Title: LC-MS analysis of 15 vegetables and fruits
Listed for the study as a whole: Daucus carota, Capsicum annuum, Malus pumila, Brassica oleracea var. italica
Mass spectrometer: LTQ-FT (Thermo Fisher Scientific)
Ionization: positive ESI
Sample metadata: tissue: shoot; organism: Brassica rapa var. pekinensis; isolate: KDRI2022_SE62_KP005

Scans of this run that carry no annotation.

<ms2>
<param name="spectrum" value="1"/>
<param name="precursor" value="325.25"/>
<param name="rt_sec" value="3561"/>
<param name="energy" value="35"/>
<data>
<peak mass_to_charge="213.11" ab="4"/>
<peak mass_to_charge="237.15" ab="3"/>
<peak mass_to_charge="255.19" ab="9"/>
<peak mass_to_charge="262.21" ab="3"/>
<peak mass_to_charge="268.21" ab="29"/>
<peak mass_to_charge="269.13" ab="100"/>
<peak mass_to_charge="272.18" ab="15"/>
<peak mass_to_charge="273.11" ab="15"/>
<peak mass_to_charge="288.94" ab="4"/>
<peak mass_to_charge="290.22" ab="67"/>
<peak mass_to_charge="291.19" ab="6"/>
<peak mass_to_charge="307.15" ab="26"/>
<peak mass_to_charge="308.23" ab="20"/>
</data>
</ms2>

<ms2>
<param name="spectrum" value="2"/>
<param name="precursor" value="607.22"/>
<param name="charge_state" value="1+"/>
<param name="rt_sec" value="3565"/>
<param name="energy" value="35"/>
<data>
<peak mass_to_charge="223.33" ab="4"/>
<peak mass_to_charge="331.24" ab="4"/>
<peak mass_to_charge="336.22" ab="5"/>
<peak mass_to_charge="343.29" ab="6"/>
<peak mass_to_charge="372.99" ab="12"/>
<peak mass_to_charge="395.01" ab="26"/>
<peak mass_to_charge="396.17" ab="11"/>
<peak mass_to_charge="406.40" ab="7"/>
<peak mass_to_charge="410.23" ab="100"/>
<peak mass_to_charge="411.20" ab="6"/>
<peak mass_to_charge="423.15" ab="9"/>
<peak mass_to_charge="519.32" ab="9"/>
<peak mass_to_charge="559.28" ab="8"/>
<peak mass_to_charge="560.94" ab="7"/>
<peak mass_to_charge="570.96" ab="14"/>
<peak mass_to_charge="575.54" ab="6"/>
<peak mass_to_charge="576.99" ab="24"/>
<peak mass_to_charge="583.45" ab="6"/>
<peak mass_to_charge="586.93" ab="5"/>
<peak mass_to_charge="588.29" ab="6"/>
<peak mass_to_charge="589.23" ab="26"/>
<peak mass_to_charge="593.39" ab="6"/>
</data>
</ms2>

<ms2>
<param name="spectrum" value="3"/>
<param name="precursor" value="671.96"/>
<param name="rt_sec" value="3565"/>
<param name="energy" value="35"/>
<data>
<peak mass_to_charge="232.99" ab="11"/>
<peak mass_to_charge="371.44" ab="21"/>
<peak mass_to_charge="385.32" ab="34"/>
<peak mass_to_charge="432.15" ab="18"/>
<peak mass_to_charge="477.75" ab="20"/>
<peak mass_to_charge="549.12" ab="14"/>
<peak mass_to_charge="550.30" ab="100"/>
<peak mass_to_charge="551.41" ab="33"/>
<peak mass_to_charge="573.26" ab="17"/>
<peak mass_to_charge="577.33" ab="12"/>
<peak mass_to_charge="584.88" ab="21"/>
<peak mass_to_charge="591.13" ab="10"/>
<peak mass_to_charge="604.31" ab="44"/>
<peak mass_to_charge="610.11" ab="26"/>
<peak mass_to_charge="612.14" ab="11"/>
<peak mass_to_charge="615.15" ab="11"/>
<peak mass_to_charge="627.24" ab="80"/>
<peak mass_to_charge="628.54" ab="9"/>
<peak mass_to_charge="641.87" ab="15"/>
<peak mass_to_charge="653.28" ab="42"/>
<peak mass_to_charge="654.73" ab="37"/>
<peak mass_to_charge="655.33" ab="17"/>
</data>
</ms2>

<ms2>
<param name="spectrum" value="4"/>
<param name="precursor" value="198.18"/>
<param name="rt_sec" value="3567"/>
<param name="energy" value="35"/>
<data>
<peak mass_to_charge="66.93" ab="15"/>
<peak mass_to_charge="68.85" ab="47"/>
<peak mass_to_charge="78.91" ab="19"/>
<peak mass_to_charge="80.81" ab="49"/>
<peak mass_to_charge="82.95" ab="98"/>
<peak mass_to_charge="85.95" ab="21"/>
<peak mass_to_charge="92.92" ab="39"/>
<peak mass_to_charge="94.91" ab="57"/>
<peak mass_to_charge="96.85" ab="100"/>
<peak mass_to_charge="99.97" ab="36"/>
<peak mass_to_charge="106.97" ab="44"/>
<peak mass_to_charge="110.97" ab="39"/>
<peak mass_to_charge="113.87" ab="30"/>
<peak mass_to_charge="121.00" ab="51"/>
<peak mass_to_charge="124.94" ab="17"/>
<peak mass_to_charge="127.95" ab="36"/>
<peak mass_to_charge="135.03" ab="22"/>
<peak mass_to_charge="152.07" ab="19"/>
<peak mass_to_charge="156.05" ab="14"/>
<peak mass_to_charge="163.03" ab="19"/>
<peak mass_to_charge="170.04" ab="14"/>
<peak mass_to_charge="180.05" ab="36"/>
</data>
</ms2>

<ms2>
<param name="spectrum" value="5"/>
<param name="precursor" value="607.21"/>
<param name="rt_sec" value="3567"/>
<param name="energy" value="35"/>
<data>
<peak mass_to_charge="212.50" ab="7"/>
<peak mass_to_charge="306.83" ab="9"/>
<peak mass_to_charge="325.35" ab="8"/>
<peak mass_to_charge="327.21" ab="14"/>
<peak mass_to_charge="343.06" ab="7"/>
<peak mass_to_charge="359.28" ab="8"/>
<peak mass_to_charge="406.28" ab="19"/>
<peak mass_to_charge="410.16" ab="100"/>
<peak mass_to_charge="411.21" ab="26"/>
<peak mass_to_charge="488.55" ab="8"/>
<peak mass_to_charge="510.98" ab="9"/>
<peak mass_to_charge="544.96" ab="9"/>
<peak mass_to_charge="559.40" ab="15"/>
<peak mass_to_charge="561.01" ab="12"/>
<peak mass_to_charge="564.41" ab="6"/>
<peak mass_to_charge="565.81" ab="8"/>
<peak mass_to_charge="571.10" ab="25"/>
<peak mass_to_charge="577.25" ab="18"/>
<peak mass_to_charge="583.64" ab="9"/>
<peak mass_to_charge="589.11" ab="31"/>
<peak mass_to_charge="590.35" ab="23"/>
<peak mass_to_charge="592.58" ab="6"/>
</data>
</ms2>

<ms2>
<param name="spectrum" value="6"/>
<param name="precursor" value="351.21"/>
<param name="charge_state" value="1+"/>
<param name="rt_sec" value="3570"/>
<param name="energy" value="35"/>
<data>
<peak mass_to_charge="235.15" ab="14"/>
<peak mass_to_charge="237.14" ab="2"/>
<peak mass_to_charge="253.21" ab="5"/>
<peak mass_to_charge="263.15" ab="2"/>
<peak mass_to_charge="281.08" ab="35"/>
<peak mass_to_charge="307.28" ab="2"/>
<peak mass_to_charge="315.23" ab="8"/>
<peak mass_to_charge="333.24" ab="100"/>
<peak mass_to_charge="341.45" ab="3"/>
</data>
</ms2>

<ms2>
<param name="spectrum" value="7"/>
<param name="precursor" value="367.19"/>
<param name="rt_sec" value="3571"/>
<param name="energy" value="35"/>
<data>
<peak mass_to_charge="223.11" ab="4"/>
<peak mass_to_charge="224.96" ab="6"/>
<peak mass_to_charge="237.11" ab="11"/>
<peak mass_to_charge="246.74" ab="5"/>
<peak mass_to_charge="251.11" ab="31"/>
<peak mass_to_charge="255.25" ab="5"/>
<peak mass_to_charge="261.04" ab="6"/>
<peak mass_to_charge="268.65" ab="4"/>
<peak mass_to_charge="278.94" ab="20"/>
<peak mass_to_charge="291.36" ab="4"/>
<peak mass_to_charge="293.17" ab="7"/>
<peak mass_to_charge="297.20" ab="17"/>
<peak mass_to_charge="306.99" ab="5"/>
<peak mass_to_charge="309.03" ab="7"/>
<peak mass_to_charge="321.17" ab="4"/>
<peak mass_to_charge="323.19" ab="4"/>
<peak mass_to_charge="331.12" ab="37"/>
<peak mass_to_charge="332.03" ab="4"/>
<peak mass_to_charge="335.37" ab="4"/>
<peak mass_to_charge="348.40" ab="16"/>
<peak mass_to_charge="349.26" ab="100"/>
<peak mass_to_charge="357.92" ab="11"/>
</data>
</ms2>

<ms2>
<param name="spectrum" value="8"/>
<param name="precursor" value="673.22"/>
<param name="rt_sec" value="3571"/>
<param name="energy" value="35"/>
<data>
<peak mass_to_charge="270.89" ab="14"/>
<peak mass_to_charge="285.80" ab="17"/>
<peak mass_to_charge="367.29" ab="48"/>
<peak mass_to_charge="434.98" ab="13"/>
<peak mass_to_charge="447.31" ab="25"/>
<peak mass_to_charge="506.40" ab="39"/>
<peak mass_to_charge="509.01" ab="16"/>
<peak mass_to_charge="512.75" ab="16"/>
<peak mass_to_charge="550.65" ab="91"/>
<peak mass_to_charge="601.65" ab="21"/>
<peak mass_to_charge="608.03" ab="26"/>
<peak mass_to_charge="624.02" ab="20"/>
<peak mass_to_charge="627.17" ab="14"/>
<peak mass_to_charge="636.73" ab="42"/>
<peak mass_to_charge="637.71" ab="24"/>
<peak mass_to_charge="641.23" ab="21"/>
<peak mass_to_charge="644.98" ab="20"/>
<peak mass_to_charge="655.14" ab="100"/>
<peak mass_to_charge="656.22" ab="15"/>
<peak mass_to_charge="657.86" ab="23"/>
<peak mass_to_charge="661.01" ab="16"/>
<peak mass_to_charge="664.23" ab="23"/>
</data>
</ms2>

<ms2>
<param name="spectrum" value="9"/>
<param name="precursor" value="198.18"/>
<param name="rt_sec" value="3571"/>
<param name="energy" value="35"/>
<data>
<peak mass_to_charge="66.81" ab="15"/>
<peak mass_to_charge="68.91" ab="61"/>
<peak mass_to_charge="71.89" ab="15"/>
<peak mass_to_charge="78.92" ab="17"/>
<peak mass_to_charge="80.91" ab="58"/>
<peak mass_to_charge="82.92" ab="100"/>
<peak mass_to_charge="85.93" ab="19"/>
<peak mass_to_charge="92.89" ab="35"/>
<peak mass_to_charge="94.90" ab="48"/>
<peak mass_to_charge="96.94" ab="96"/>
<peak mass_to_charge="99.90" ab="41"/>
<peak mass_to_charge="106.94" ab="62"/>
<peak mass_to_charge="108.99" ab="15"/>
<peak mass_to_charge="110.98" ab="38"/>
<peak mass_to_charge="113.89" ab="27"/>
<peak mass_to_charge="120.89" ab="44"/>
<peak mass_to_charge="125.00" ab="18"/>
<peak mass_to_charge="128.03" ab="35"/>
<peak mass_to_charge="135.12" ab="17"/>
<peak mass_to_charge="151.98" ab="25"/>
<peak mass_to_charge="170.09" ab="15"/>
<peak mass_to_charge="180.10" ab="37"/>
</data>
</ms2>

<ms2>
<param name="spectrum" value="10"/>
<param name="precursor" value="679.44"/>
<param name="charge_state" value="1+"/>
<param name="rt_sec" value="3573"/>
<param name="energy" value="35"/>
<data>
<peak mass_to_charge="207.21" ab="2"/>
<peak mass_to_charge="221.04" ab="4"/>
<peak mass_to_charge="235.00" ab="3"/>
<peak mass_to_charge="267.16" ab="5"/>
<peak mass_to_charge="290.26" ab="3"/>
<peak mass_to_charge="315.20" ab="7"/>
<peak mass_to_charge="329.12" ab="3"/>
<peak mass_to_charge="333.11" ab="13"/>
<peak mass_to_charge="351.11" ab="100"/>
<peak mass_to_charge="514.42" ab="12"/>
<peak mass_to_charge="515.20" ab="3"/>
<peak mass_to_charge="517.69" ab="2"/>
<peak mass_to_charge="528.93" ab="3"/>
<peak mass_to_charge="547.27" ab="3"/>
<peak mass_to_charge="561.04" ab="2"/>
<peak mass_to_charge="617.27" ab="3"/>
<peak mass_to_charge="643.39" ab="15"/>
<peak mass_to_charge="645.48" ab="2"/>
<peak mass_to_charge="661.22" ab="27"/>
</data>
</ms2>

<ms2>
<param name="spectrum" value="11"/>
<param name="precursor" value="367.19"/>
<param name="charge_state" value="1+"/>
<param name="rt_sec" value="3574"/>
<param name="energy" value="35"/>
<data>
<peak mass_to_charge="167.08" ab="4"/>
<peak mass_to_charge="195.18" ab="4"/>
<peak mass_to_charge="223.15" ab="8"/>
<peak mass_to_charge="237.11" ab="21"/>
<peak mass_to_charge="238.92" ab="5"/>
<peak mass_to_charge="251.12" ab="56"/>
<peak mass_to_charge="253.03" ab="5"/>
<peak mass_to_charge="261.07" ab="8"/>
<peak mass_to_charge="267.25" ab="7"/>
<peak mass_to_charge="268.86" ab="12"/>
<peak mass_to_charge="279.17" ab="23"/>
<peak mass_to_charge="285.01" ab="6"/>
<peak mass_to_charge="297.07" ab="30"/>
<peak mass_to_charge="307.39" ab="4"/>
<peak mass_to_charge="309.23" ab="10"/>
<peak mass_to_charge="320.92" ab="4"/>
<peak mass_to_charge="331.20" ab="69"/>
<peak mass_to_charge="337.94" ab="6"/>
<peak mass_to_charge="339.08" ab="3"/>
<peak mass_to_charge="348.42" ab="23"/>
<peak mass_to_charge="349.20" ab="100"/>
<peak mass_to_charge="355.23" ab="5"/>
</data>
</ms2>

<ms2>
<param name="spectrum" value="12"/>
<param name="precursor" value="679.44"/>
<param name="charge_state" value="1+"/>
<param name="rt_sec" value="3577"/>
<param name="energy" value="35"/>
<data>
<peak mass_to_charge="235.05" ab="6"/>
<peak mass_to_charge="263.11" ab="3"/>
<peak mass_to_charge="315.29" ab="16"/>
<peak mass_to_charge="333.22" ab="11"/>
<peak mass_to_charge="351.15" ab="100"/>
<peak mass_to_charge="514.37" ab="6"/>
<peak mass_to_charge="515.27" ab="2"/>
<peak mass_to_charge="545.39" ab="2"/>
<peak mass_to_charge="563.24" ab="7"/>
<peak mass_to_charge="643.23" ab="7"/>
<peak mass_to_charge="661.32" ab="15"/>
</data>
</ms2>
